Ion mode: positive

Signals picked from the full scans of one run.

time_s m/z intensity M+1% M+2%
449 185.987 1.8e1 - -
449 144.987 6.6e0 - -
450 112.523 6.7e0 - -
450 100.013 6.1e0 - -
452 102.091 1.6e1 - -
453 177.131 2.1e1 - -
453 362.303 1.9e1 - -
453 323.088 1.7e1 - -
453 135.121 1.2e1 - -
453 377.317 7.3e0 - -
453 426.172 1.4e1 - -
454 278.225 2.1e1 - -
454 612.304 2.6e1 - -
454 213.152 2.2e1 - -
454 159.120 1.8e1 - -
454 115.966 1.6e1 - -
454 196.145 1.5e1 - -
454 169.977 1.4e1 - -
454 211.138 1.3e1 - -
454 102.012 8.1e0 - -
454 171.106 6.1e0 - -
455 143.963 1.2e1 - -
455 142.972 1.2e1 - -
455 156.970 8.1e0 - -
455 107.088 1.3e1 - -
455 325.097 9.1e0 - -
456 171.996 1.0e1 - -
457 155.003 3.1e1 - -
457 182.981 1.8e1 - -
457 149.134 3.9e1 18 -
457 185.987 1.4e1 - -
457 114.083 5.1e0 - -
458 271.094 3.7e1 - -
458 296.233 2.5e1 - -
458 354.241 2.0e1 - -
458 196.140 1.4e1 - -
458 113.016 9.1e0 - -
459 133.102 2.7e1 - -
459 156.003 6.1e0 - -
459 601.319 3.7e1 - -
459 387.170 3.5e1 - -
459 239.072 1.1e1 - -
460 487.234 8.1e0 - -
460 348.285 1.4e1 - -
460 119.084 1.2e1 - -
460 105.069 1.1e1 - -
460 303.890 6.1e0 - -
461 141.099 6.1e0 - -
461 467.265 8.1e0 - -
462 128.952 4.0e1 - -
462 149.033 6.8e0 - -
462 137.989 7.1e0 - -
463 115.969 2.1e1 - -
463 112.960 1.1e1 - -
463 310.091 8.1e0 - -
464 155.000 2.7e1 - -
464 201.012 2.5e1 - -
464 114.969 1.1e1 - -
465 239.069 1.5e1 - -
465 158.005 1.5e1 - -
465 171.997 9.5e0 - -
465 180.152 2.7e1 - -
465 273.088 2.2e1 - -
466 119.088 2.2e1 - -
466 130.009 1.0e1 - -
467 102.091 2.2e1 - -
467 115.967 2.0e1 - -
467 111.519 1.5e1 - -
467 137.983 7.6e0 - -
468 154.996 3.1e1 - -
468 143.046 7.6e0 - -
469 110.019 2.9e1 - -
470 138.976 8.1e0 - -
471 201.013 2.3e1 - -
471 602.361 1.8e1 - -
471 112.521 8.1e0 - -
472 110.018 3.0e1 - -
472 111.985 1.8e1 - -
472 301.257 3.4e1 - -
472 531.299 2.6e1 - -
473 638.246 4.6e1 - -
473 639.238 2.9e1 - -
473 102.027 1.0e1 - -
474 299.242 1.2e1 - -
474 171.995 1.1e1 - -
474 195.912 7.1e0 - -
474 608.314 6.3e0 - -
474 201.013 2.0e1 - -
475 155.001 3.6e1 - -
475 153.018 5.6e0 - -
475 100.509 2.4e1 - -
476 185.988 2.0e1 - -
476 158.006 1.5e1 - -
476 184.981 1.0e1 - -
477 551.312 1.4e1 - -
477 145.930 1.0e1 - -
477 102.024 1.1e1 - -
477 485.291 9.1e0 - -
477 126.958 8.1e0 - -
477 140.997 7.1e0 - -
477 637.236 6.1e0 - -
478 568.327 1.8e1 - -
478 302.278 7.1e0 - -
478 176.974 6.1e0 - -
478 154.998 3.0e1 - -
479 607.326 1.3e1 - -
479 609.285 6.1e0 - -
480 182.984 3.0e1 - -
480 639.252 2.8e1 - -
480 112.961 1.7e1 - -
480 505.272 1.6e1 - -
480 114.970 1.5e1 - -
480 171.997 1.4e1 - -
481 185.983 1.6e1 - -
481 117.967 1.1e1 - -
481 110.522 5.1e0 - -
481 531.294 2.1e1 - -
483 113.017 8.8e0 - -
483 550.307 3.3e1 - -
483 115.968 2.4e1 - -
483 302.261 8.1e0 - -
484 241.888 1.9e1 - -
484 111.985 1.5e1 - -
484 149.028 9.1e0 - -
485 169.984 1.2e1 - -
486 117.936 8.9e0 - -
486 102.014 8.1e0 - -
487 102.096 1.7e1 - -
487 130.009 1.0e1 - -
487 112.520 8.1e0 - -
487 156.967 1.1e1 - -
489 228.197 1.1e1 - -
489 169.978 1.0e1 - -
490 102.090 2.2e1 - -
490 185.987 1.6e1 - -
490 100.016 9.1e0 - -
490 147.972 9.1e0 - -
491 130.015 8.1e0 - -
491 156.999 7.4e0 - -
492 101.506 8.1e0 - -
492 110.019 2.8e1 - -
492 100.010 7.1e0 - -
492 125.964 6.8e0 - -
493 143.048 5.7e0 - -
494 184.994 1.5e1 - -
495 145.938 1.4e1 - -
495 114.969 1.1e1 - -
495 165.981 9.1e0 - -
495 236.943 7.1e0 - -
495 124.965 5.1e0 - -
496 159.971 1.4e1 - -
496 114.079 5.4e0 - -
497 139.961 1.2e1 - -
497 113.015 1.1e1 - -
497 142.958 9.1e0 - -
498 186.961 4.2e1 - -
498 228.200 4.2e1 - -
499 115.966 2.1e1 - -
499 111.984 2.0e1 - -
499 158.007 1.9e1 - -
499 143.964 1.6e1 - -
500 140.966 6.1e0 - -
501 201.009 2.7e1 - -
501 112.520 1.0e1 - -
502 156.969 1.3e1 - -
502 138.971 9.1e0 - -
502 100.509 2.4e1 - -
502 102.017 7.5e0 - -
502 126.957 5.1e0 - -
503 159.971 1.9e1 - -
503 113.021 1.0e1 - -
504 142.963 1.1e1 - -
505 110.021 2.8e1 - -
505 201.012 2.6e1 - -
505 115.966 2.0e1 - -
505 100.017 7.1e0 - -
505 208.945 7.1e0 - -
506 154.998 4.4e1 - -
506 158.007 1.6e1 - -
506 126.959 6.1e0 - -
506 102.092 2.5e1 - -
508 125.967 6.1e0 - -
508 242.887 6.1e0 - -
509 182.983 2.9e1 - -
509 100.008 7.1e0 - -
509 236.943 7.1e0 - -
510 100.510 2.9e1 - -
510 171.998 9.5e0 - -
511 186.962 3.8e1 - -
511 228.198 6.1e0 - -
511 156.965 6.1e0 - -
511 241.889 1.6e1 - -
511 102.015 8.4e0 - -
512 158.002 2.1e1 - -
512 144.986 1.0e1 - -
512 112.954 1.0e1 - -
513 201.010 2.9e1 - -
513 143.966 1.8e1 - -
513 387.210 6.1e0 - -
514 143.959 1.3e1 - -
514 243.880 8.1e0 - -
514 149.956 6.1e0 - -
515 241.892 2.3e1 - -
515 111.983 1.9e1 - -
515 102.093 1.4e1 - -
516 155.002 3.7e1 - -
517 115.967 2.3e1 - -
517 186.959 4.3e1 - -
517 112.517 1.2e1 - -
519 128.956 4.5e1 - -
519 159.968 1.5e1 - -
519 169.975 1.2e1 - -
519 165.983 7.1e0 - -
519 259.899 6.1e0 - -
521 130.008 1.2e1 - -
521 241.884 2.5e1 - -
521 100.011 8.1e0 - -
521 387.188 6.1e0 - -
522 111.987 2.3e1 - -
522 149.958 8.4e0 - -
522 147.971 6.3e0 - -
523 101.510 7.8e0 - -
523 186.963 3.9e1 - -
523 171.995 1.3e1 - -
524 111.984 1.9e1 - -
524 185.989 1.5e1 - -
524 102.035 6.4e0 - -
524 112.966 1.7e1 - -
524 169.975 1.2e1 - -
524 213.890 6.1e0 - -
525 115.969 2.3e1 - -
525 241.889 2.0e1 - -
525 111.520 1.8e1 - -
526 143.963 2.5e1 - -
526 158.006 2.4e1 - -
526 113.016 8.1e0 - -
526 184.988 1.8e1 - -
528 115.966 2.1e1 - -
528 114.971 1.0e1 - -
528 140.995 9.1e0 - -
528 155.003 3.4e1 - -
528 153.016 6.1e0 - -
531 114.076 9.1e0 - -
531 124.957 7.1e0 - -
532 201.014 3.1e1 - -
532 130.012 1.2e1 - -
532 165.989 1.1e1 - -
532 176.979 6.1e0 - -
533 117.961 9.1e0 - -
534 100.014 9.1e0 - -
535 182.986 3.1e1 - -
536 142.968 1.5e1 - -
536 185.989 2.1e1 - -
536 258.894 1.6e1 - -
537 112.964 1.6e1 - -
537 130.011 1.4e1 - -
538 111.988 2.1e1 - -
538 171.999 1.0e1 - -
539 112.956 1.3e1 - -
540 143.962 1.6e1 - -
540 102.132 9.5e0 - -
540 121.067 4.2e1 - -
540 201.012 2.9e1 - -
540 369.168 1.7e1 - -
540 145.931 1.0e1 - -
541 267.134 3.6e1 - -
541 119.051 6.1e0 - -
541 112.519 7.8e0 - -
542 110.019 3.3e1 - -
542 139.986 2.5e1 - -
542 140.991 1.3e1 - -
542 467.236 2.4e1 - -
542 790.380 1.9e1 - -
542 159.971 1.7e1 - -
542 410.176 1.7e1 - -
542 183.992 6.4e0 - -
543 303.881 6.8e0 - -
543 101.503 7.1e0 - -
543 114.076 7.1e0 - -
543 147.964 6.1e0 - -
544 102.010 8.8e0 - -
544 282.920 5.1e0 - -
545 488.277 1.3e1 - -
545 115.965 2.0e1 - -
545 241.885 2.0e1 - -
546 114.971 1.2e1 - -
546 258.895 9.8e0 - -
546 419.230 3.4e1 - -
546 199.989 1.0e1 - -
546 125.967 8.1e0 - -
547 201.008 3.1e1 - -
547 171.998 1.2e1 - -
547 117.963 9.1e0 - -
549 158.007 1.9e1 - -
549 410.167 1.6e1 - -
549 100.509 2.9e1 - -
549 112.964 1.5e1 - -
549 143.041 5.2e0 - -
550 433.249 3.7e1 - -
550 466.227 3.5e1 - -
550 486.097 2.0e1 - -
550 184.990 1.5e1 - -
551 182.986 3.3e1 - -
551 267.130 3.0e1 - -
551 425.144 1.2e1 - -
551 487.092 9.2e0 - -
552 389.188 1.9e1 - -
552 129.055 7.1e0 - -
552 184.986 1.9e1 - -
552 145.955 7.1e0 - -
553 113.018 1.1e1 - -
553 185.986 1.6e1 - -
554 474.246 4.3e1 - -
554 130.009 8.3e0 - -
555 121.067 3.8e1 - -
555 101.075 7.1e0 - -
555 102.091 2.1e1 - -
555 155.983 7.1e0 - -
556 110.021 3.0e1 - -
556 182.983 2.4e1 - -
556 159.966 1.3e1 - -
556 165.980 5.1e0 - -
556 155.001 4.1e1 - -
556 171.989 8.1e0 - -
556 112.953 5.1e0 - -
556 284.896 5.1e0 - -
557 159.972 1.4e1 - -
557 158.005 2.0e1 - -
557 169.976 1.4e1 - -
557 100.013 1.1e1 - -
558 110.019 3.6e1 - -
558 186.960 4.4e1 - -
558 101.007 5.1e0 - -
559 114.968 1.0e1 - -
559 171.995 9.1e0 - -
560 115.969 2.0e1 - -
560 111.521 1.9e1 - -
560 184.987 1.6e1 - -
560 142.964 1.4e1 - -
561 199.993 6.1e0 - -
562 128.952 3.9e1 - -
562 112.959 1.7e1 - -
562 112.519 1.2e1 - -
563 111.984 2.2e1 - -
564 143.958 1.6e1 - -
564 236.934 8.1e0 - -
564 102.094 2.1e1 - -
564 114.076 7.1e0 - -
564 102.008 6.8e0 - -
565 154.998 3.6e1 - -
566 138.985 7.1e0 - -
566 156.963 6.5e0 - -
567 130.969 4.4e1 - -
567 128.955 4.2e1 - -
567 182.984 3.5e1 - -
567 114.970 1.1e1 - -
567 140.964 8.1e0 - -
567 165.988 7.1e0 - -
567 144.987 6.1e0 - -
567 158.009 1.7e1 - -
568 141.003 8.2e0 - -
569 110.520 5.1e0 - -
570 117.961 1.3e1 - -
570 102.011 7.1e0 - -
571 139.996 1.8e1 - -
571 101.008 7.0e0 - -
572 114.975 1.0e1 - -
572 158.003 1.7e1 - -
573 139.987 2.9e1 - -
574 143.964 2.4e1 - -
574 140.996 1.4e1 - -
574 142.989 8.1e0 - -
575 186.962 3.5e1 - -
575 112.521 9.1e0 - -
575 144.976 7.1e0 - -
576 142.968 1.4e1 - -
576 126.961 7.1e0 - -
576 112.516 1.4e1 - -
576 169.981 1.4e1 - -
576 117.962 1.1e1 - -
577 140.956 8.1e0 - -
578 102.091 1.8e1 - -
578 387.184 5.1e0 - -
579 113.019 1.1e1 - -
580 110.522 8.1e0 - -
580 241.884 2.0e1 - -
581 143.963 1.9e1 - -
581 100.011 1.1e1 - -
582 112.522 1.1e1 - -
583 154.999 3.7e1 - -
583 158.007 1.9e1 - -
583 182.983 2.8e1 - -
584 111.520 2.0e1 - -
584 185.985 1.2e1 - -
585 114.076 5.1e0 - -
586 185.989 1.3e1 - -
587 201.008 2.2e1 - -
587 101.071 7.1e0 - -
587 171.992 7.1e0 - -
588 112.520 1.1e1 - -
